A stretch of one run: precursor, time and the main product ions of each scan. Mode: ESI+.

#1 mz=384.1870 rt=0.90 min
104.9922 4
125.1208 2
136.0620 10
162.0780 8
192.0517 9
206.0675 4
234.0628 11
252.0728 100
324.1845 2

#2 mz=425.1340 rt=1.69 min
83.9504 2
100.8751 2
107.0490 28
139.0840 34
157.0477 18
170.0816 4
171.0849 3
182.0786 5
203.0461 10
207.1087 2
214.0713 18
215.0746 13
228.0844 3
253.1154 8
254.2030 2
301.1187 2
319.0938 71
418.7210 2
425.1357 100

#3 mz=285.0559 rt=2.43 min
129.0313 14
155.0691 2
178.0061 100
184.7899 2
285.0553 49

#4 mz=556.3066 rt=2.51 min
126.0249 10
127.0325 22
185.0982 100
186.1061 27
230.0961 38
417.2216 2
435.2313 2
494.3053 10
512.3153 39

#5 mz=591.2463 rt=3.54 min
243.0876 25
359.1350 2
377.1458 100
378.1535 18
379.1609 3

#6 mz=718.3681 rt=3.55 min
110.0712 4
111.0804 4
152.0320 100
176.0796 26
220.0696 94
481.2945 6
521.2875 33
606.3407 45
650.3290 4
674.3770 18
718.3682 56

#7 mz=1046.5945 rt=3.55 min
110.0711 2
111.0802 3
152.0319 90
176.0798 15
205.7585 2
220.0694 84
318.1615 2
521.2839 21
606.3369 28
674.3780 10
718.3687 100
756.8303 3

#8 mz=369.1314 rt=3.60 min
107.0492 100
129.0311 11
157.0473 32
369.1310 4

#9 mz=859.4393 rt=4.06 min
75.9489 3
118.9098 3
129.9061 3
171.0556 4
264.7387 5
269.8299 3
299.1036 17
301.1189 100
496.2886 4
799.4155 45
859.4382 52

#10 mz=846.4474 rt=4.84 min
119.0856 100
135.0809 29
415.2126 18
613.2435 5

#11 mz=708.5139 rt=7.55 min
134.9820 10
327.0782 15
383.1410 42
439.2036 67
495.2664 100
551.3293 44
596.4747 9
607.3915 45
663.4536 31

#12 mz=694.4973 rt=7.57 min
96.1006 3
187.0946 4
294.6889 4
327.0784 8
383.1413 29
439.2048 47
495.2667 100
531.5204 3
551.3302 48
596.4685 4
607.3913 51
663.4548 36

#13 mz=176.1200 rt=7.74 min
79.9671 2
82.1148 3
118.0864 5
135.0563 3
135.0667 5
136.0995 3
148.0864 4
151.9398 4
152.9392 6
176.1180 100

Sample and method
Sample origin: Cucumis melo
Instrument: Q Exactive
Study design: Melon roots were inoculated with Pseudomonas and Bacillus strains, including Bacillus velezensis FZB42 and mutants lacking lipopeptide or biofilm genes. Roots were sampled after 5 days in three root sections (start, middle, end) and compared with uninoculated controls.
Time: 5 days
Material: root, middle section
Title: bacterized roots
